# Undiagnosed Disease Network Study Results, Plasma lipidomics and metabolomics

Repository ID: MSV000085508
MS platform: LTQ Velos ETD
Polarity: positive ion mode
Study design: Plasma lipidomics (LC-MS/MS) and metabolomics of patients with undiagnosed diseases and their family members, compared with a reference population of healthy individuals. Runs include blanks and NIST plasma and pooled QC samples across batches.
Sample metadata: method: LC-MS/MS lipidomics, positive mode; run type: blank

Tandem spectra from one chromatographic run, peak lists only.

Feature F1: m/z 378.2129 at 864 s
mz | Intensity
95.1125 | 1253
97.0607 | 4678
99.0514 | 7221
101.1271 | 1680
109.1225 | 1157
111.0941 | 3255
113.0726 | 2712
115.1319 | 4937
123.1342 | 3075
127.1142 | 901
131.1085 | 708
139.0601 | 989
141.1081 | 3377
142.1448 | 980
153.1824 | 709
155.1674 | 1103
157.0681 | 4550
159.0668 | 864
206.1423 | 731
248.1712 | 3027
287.2606 | 1109
311.3429 | 1045
318.2083 | 1502
342.3437 | 723
343.2473 | 1795
359.2486 | 1244
360.3050 | 10000
361.2183 | 7921

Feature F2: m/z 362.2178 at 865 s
mz | Intensity
95.1085 | 429
97.1084 | 1489
99.1275 | 1605
111.1161 | 916
113.0986 | 1380
123.0845 | 579
133.1691 | 304
137.1500 | 353
139.1276 | 304
141.1085 | 440
153.1665 | 307
155.1270 | 319
157.0556 | 1659
181.1550 | 572
231.1976 | 448
232.1269 | 526
281.0495 | 312
302.1439 | 521
303.1627 | 496
315.3229 | 322
318.3347 | 328
320.2766 | 335
326.2532 | 446
327.0931 | 1403
344.3385 | 3297
345.1623 | 10000

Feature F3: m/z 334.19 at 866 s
mz | Intensity
97.1021 | 3121
109.0853 | 1457
111.1447 | 1095
113.1199 | 2483
115.1274 | 2933
123.0975 | 752
127.1251 | 726
131.0206 | 773
139.1748 | 759
141.1486 | 1551
149.0992 | 1983
155.2000 | 998
157.1238 | 2449
166.9803 | 771
169.1625 | 1963
171.0717 | 4103
204.1596 | 1389
243.0637 | 716
257.1974 | 878
260.2869 | 704
274.2838 | 1115
276.2367 | 721
288.0838 | 972
292.3121 | 929
299.0554 | 2970
306.2622 | 800
316.2435 | 7818
317.1784 | 10000

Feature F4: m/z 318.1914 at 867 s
mz | Intensity
95.1147 | 433
97.1015 | 1135
99.0181 | 2018
111.0692 | 330
113.0558 | 834
123.1196 | 453
125.1443 | 494
127.1216 | 363
141.1517 | 572
155.1748 | 329
157.0450 | 3628
165.1669 | 390
169.1049 | 845
183.1494 | 386
203.1282 | 362
241.0941 | 305
243.1646 | 549
259.1737 | 310
283.1298 | 1027
301.1508 | 10000

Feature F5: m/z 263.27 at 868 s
mz | Intensity
104.9923 | 805
132.1384 | 10000
245.1536 | 516

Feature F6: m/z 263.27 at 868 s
mz | Intensity
132.1552 | 10000
245.1981 | 2001

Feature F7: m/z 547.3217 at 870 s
mz | Intensity
285.0111 | 708
289.1910 | 545
305.0054 | 1078
341.1678 | 789
343.2825 | 683
375.2485 | 537
389.1634 | 718
415.3309 | 690
417.3106 | 3118
433.2242 | 525
435.1884 | 555
447.2457 | 538
449.2193 | 557
459.1783 | 2059
471.2953 | 537
472.3072 | 814
475.3755 | 585
485.3308 | 1032
487.1672 | 2689
489.2779 | 2053
501.4820 | 763
503.2104 | 1154
511.3875 | 1280
512.3425 | 1646
528.5792 | 2120
529.4233 | 10000
530.3141 | 6479
538.8185 | 859

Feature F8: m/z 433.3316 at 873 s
mz | Intensity
85.1167 | 4485
127.0949 | 7461
141.1250 | 8188
149.0511 | 967
275.1274 | 8755
289.1143 | 10000
293.1743 | 2559
307.2154 | 3074
321.1436 | 313
333.2912 | 360
345.2336 | 332
359.3147 | 332
373.2899 | 745
375.3057 | 546
387.2988 | 313
397.4136 | 519
415.2865 | 3525
416.2149 | 2808
433.3311 | 7349

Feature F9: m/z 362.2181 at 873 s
mz | Intensity
97.0803 | 1227
99.0834 | 1812
101.0416 | 1032
111.1493 | 661
113.0285 | 1369
115.0974 | 891
123.1467 | 637
139.0630 | 336
157.1645 | 981
181.1329 | 482
215.0463 | 740
231.2031 | 394
232.1931 | 574
260.2079 | 351
271.1800 | 332
285.2654 | 398
287.0564 | 320
295.2437 | 427
302.0909 | 706
317.2636 | 317
326.3993 | 331
327.3000 | 1020
343.2856 | 573
344.2777 | 3077
345.1690 | 10000

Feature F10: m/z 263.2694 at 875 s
mz | Intensity
104.9924 | 811
132.1385 | 10000
245.1538 | 533
245.2266 | 317

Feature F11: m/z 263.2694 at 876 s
mz | Intensity
132.1251 | 10000
146.1405 | 305
245.1841 | 1731

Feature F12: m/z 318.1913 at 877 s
mz | Intensity
95.0670 | 451
99.0375 | 2295
101.0582 | 651
109.0656 | 549
111.0641 | 423
112.9908 | 774
115.0938 | 628
123.1038 | 300
127.1062 | 405
137.0723 | 323
141.1419 | 460
155.0521 | 428
157.0083 | 3538
165.1420 | 400
169.1408 | 1059
183.1663 | 457
243.1585 | 623
283.1417 | 922
300.2715 | 1416
301.1394 | 10000

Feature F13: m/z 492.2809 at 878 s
mz | Intensity
113.1134 | 1323
115.1362 | 900
123.0774 | 1410
139.1160 | 569
141.0764 | 736
155.1607 | 574
157.0690 | 1705
236.2958 | 624
248.2109 | 644
251.2388 | 571
270.3206 | 920
319.2835 | 562
362.3326 | 2998
392.3766 | 589
417.3361 | 727
431.4079 | 564
432.2749 | 3456
433.4298 | 902
434.4324 | 1003
439.3854 | 596
447.3224 | 1708
457.4283 | 1904
473.4738 | 1835
474.4012 | 10000
475.2607 | 6800
477.2130 | 572
483.3969 | 1642
484.0912 | 1205

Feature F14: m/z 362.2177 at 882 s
mz | Intensity
97.0410 | 1779
99.0408 | 3061
101.1397 | 918
111.0580 | 1252
113.1077 | 1197
115.1049 | 826
123.0312 | 1103
133.1151 | 463
139.1498 | 433
141.0766 | 637
157.0279 | 1479
177.1862 | 316
185.1711 | 345
232.1498 | 462
279.1491 | 314
295.1466 | 370
302.0814 | 1103
305.1924 | 417
320.1777 | 341
326.2236 | 579
327.1359 | 825
334.3596 | 321
343.3451 | 583
344.3421 | 4093
345.2272 | 10000

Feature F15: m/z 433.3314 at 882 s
mz | Intensity
85.0934 | 4141
99.0522 | 2284
127.0884 | 7207
141.1144 | 8145
148.9679 | 866
275.0570 | 9126
287.2414 | 376
289.1463 | 10000
293.1088 | 2178
303.2854 | 321
307.2590 | 2249
319.1762 | 395
320.9695 | 511
373.1614 | 539
375.2794 | 446
397.2076 | 436
415.2989 | 3538
416.2264 | 2937

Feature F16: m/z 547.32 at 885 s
mz | Intensity
123.0424 | 503
293.0221 | 485
305.1791 | 871
345.3298 | 483
359.2861 | 568
361.2344 | 530
362.3758 | 466
389.3947 | 662
401.1517 | 477
403.3453 | 784
415.3687 | 501
417.2832 | 2410
433.2746 | 491
443.2369 | 649
447.2071 | 887
459.2597 | 1533
471.2932 | 801
473.3798 | 955
487.1591 | 2945
489.3725 | 2586
501.3363 | 814
503.3187 | 887
511.2449 | 1159
512.3408 | 1836
528.7118 | 2396
529.5128 | 10000
530.3605 | 6453
538.6649 | 1290

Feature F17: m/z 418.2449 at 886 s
mz | Intensity
149.0236 | 2454
360.8395 | 10000

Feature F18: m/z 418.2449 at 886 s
mz | Intensity
71.0661 | 668
85.1213 | 1689
99.0481 | 710
122.9998 | 600
127.1598 | 4802
148.9957 | 2773
195.1900 | 712
261.2000 | 876
263.1443 | 812
275.1733 | 10000
289.2511 | 823
293.2462 | 2971
299.2335 | 732
305.2480 | 688
307.2986 | 632
331.2812 | 866
348.9817 | 538
355.2114 | 561
357.3316 | 848
359.2230 | 2559
361.0812 | 2440
363.1925 | 2059
373.3351 | 1254
375.2673 | 533
383.3590 | 730
384.2013 | 966
401.2308 | 9932
402.2943 | 3428

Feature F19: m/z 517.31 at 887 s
mz | Intensity
255.2137 | 1384
271.1493 | 1078
300.2629 | 893
311.2296 | 737
313.1427 | 1022
323.1193 | 774
327.2747 | 1464
329.1906 | 859
343.1501 | 778
369.2400 | 913
385.2923 | 1748
387.3073 | 1550
417.1396 | 744
429.3442 | 1698
433.2805 | 654
441.2380 | 1178
443.2849 | 1933
455.4210 | 675
457.2164 | 2039
459.2815 | 3588
473.1826 | 807
475.2443 | 1255
481.3640 | 722
482.3694 | 1210
498.4345 | 756
499.3268 | 10000
500.3929 | 4698
508.9703 | 849

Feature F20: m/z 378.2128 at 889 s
mz | Intensity
95.0656 | 1484
99.0777 | 6701
101.0107 | 3522
111.1339 | 3076
113.0865 | 5485
115.0008 | 5954
123.0940 | 3666
125.1145 | 1574
131.1665 | 1201
137.1823 | 1190
139.1239 | 1523
141.1408 | 3748
142.0931 | 1245
151.1323 | 1256
157.1022 | 5223
177.1013 | 1065
181.2316 | 1032
195.1316 | 1439
231.2284 | 1632
248.1368 | 5442
290.2470 | 2025
318.2422 | 3009
328.3657 | 1109
332.4121 | 1757
343.2285 | 1558
359.3287 | 1142
360.2927 | 10000
361.1844 | 9759

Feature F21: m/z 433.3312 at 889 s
mz | Intensity
85.1107 | 4275
127.1074 | 6797
141.0922 | 7969
148.9229 | 1083
275.0565 | 10000
289.0877 | 9951
293.2178 | 2463
307.1940 | 2056
320.8672 | 431
323.0581 | 415
345.1990 | 357
373.1656 | 621
375.2418 | 601
387.3609 | 467
389.1389 | 356
397.3421 | 454
415.2499 | 3591
416.2249 | 3333

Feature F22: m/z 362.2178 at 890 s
mz | Intensity
95.1280 | 415
97.1130 | 1467
99.1046 | 1753
101.0880 | 794
113.0973 | 1087
115.1031 | 1028
123.1496 | 947
141.0812 | 529
157.0823 | 1202
181.2211 | 423
214.9649 | 372
232.1534 | 465
271.2340 | 432
287.0233 | 648
298.9547 | 515
302.1720 | 609
303.3088 | 428
320.1902 | 379
326.2003 | 309
327.2190 | 1186
344.1653 | 3262
345.2434 | 10000
362.2169 | 7693

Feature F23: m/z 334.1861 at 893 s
mz | Intensity
99.1014 | 1085
101.0467 | 3303
109.1384 | 1425
111.0507 | 882
113.0989 | 2081
115.1160 | 1566
123.1211 | 802
127.1667 | 646
131.1482 | 664
139.1502 | 820
141.0691 | 876
149.1163 | 1064
153.1362 | 570
155.1381 | 730
156.9934 | 800
167.0746 | 814
169.1013 | 2772
171.1655 | 4500
187.1327 | 699
206.1932 | 587
271.2143 | 594
276.2415 | 1400
288.3000 | 663
290.2289 | 880
292.2164 | 596
299.2903 | 1659
316.1986 | 6442
317.2295 | 10000

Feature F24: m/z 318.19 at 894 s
mz | Intensity
97.0642 | 1362
99.0540 | 2201
101.1192 | 671
109.0905 | 581
113.0270 | 918
115.1225 | 802
123.1547 | 353
127.1716 | 601
137.1080 | 336
141.1342 | 329
155.0534 | 506
157.0530 | 3599
165.1098 | 317
169.0952 | 864
183.1733 | 424
187.1484 | 319
243.1660 | 830
283.1450 | 912
300.2762 | 1533
301.1703 | 10000
301.8065 | 334

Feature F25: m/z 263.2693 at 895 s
mz | Intensity
104.9923 | 796
132.1384 | 10000
245.1536 | 491
245.2269 | 306

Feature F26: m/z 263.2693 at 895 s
mz | Intensity
132.1624 | 10000
245.1865 | 2063

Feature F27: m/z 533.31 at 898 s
mz | Intensity
181.1236 | 756
305.2560 | 792
309.3008 | 705
343.2414 | 1334
345.2673 | 828
403.3685 | 2208
405.2856 | 841
417.3887 | 940
419.3439 | 865
433.3968 | 852
445.3986 | 1909
456.3852 | 694
457.2858 | 1562
459.4063 | 1101
471.5370 | 759
473.3264 | 2632
474.1290 | 936
475.3056 | 3371
480.5185 | 773
487.5863 | 773
489.2101 | 1505
497.2542 | 1158
498.3091 | 1476
514.5526 | 1604
515.4329 | 10000
516.4099 | 4971
524.8308 | 7522
525.4979 | 1254

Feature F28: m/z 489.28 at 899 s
mz | Intensity
225.0997 | 416
255.2011 | 663
265.1301 | 420
269.0521 | 430
283.1756 | 855
299.1646 | 708
317.1205 | 2395
341.3359 | 642
345.3654 | 420
357.2350 | 648
359.1982 | 1385
377.1946 | 2458
391.2158 | 417
401.3009 | 1754
412.3970 | 653
415.2004 | 766
429.2512 | 2090
431.3662 | 1339
433.3101 | 709
443.3909 | 637
445.3254 | 1206
453.5131 | 993
454.4134 | 1182
457.2774 | 529
470.2697 | 508
471.3635 | 10000
472.2408 | 4145
480.8410 | 7547

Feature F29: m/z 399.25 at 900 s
mz | Intensity
199.0634 | 1368
299.1463 | 10000
381.2751 | 595
399.2455 | 1146

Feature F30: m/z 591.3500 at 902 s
mz | Intensity
181.1774 | 833
328.9801 | 865
347.2358 | 897
363.3406 | 977
387.1758 | 944
401.3234 | 861
405.2344 | 1113
419.3043 | 915
431.1153 | 902
459.1827 | 854
461.3322 | 3489
477.2725 | 1624
491.4308 | 854
503.3927 | 2067
514.3722 | 909
515.3781 | 1914
517.4213 | 1264
529.5434 | 1215
531.3047 | 3864
533.2410 | 3392
545.4777 | 1291
547.1787 | 1060
555.3837 | 1226
556.3482 | 1215
572.8046 | 2839
573.4797 | 10000
574.3915 | 6952
582.5939 | 1779
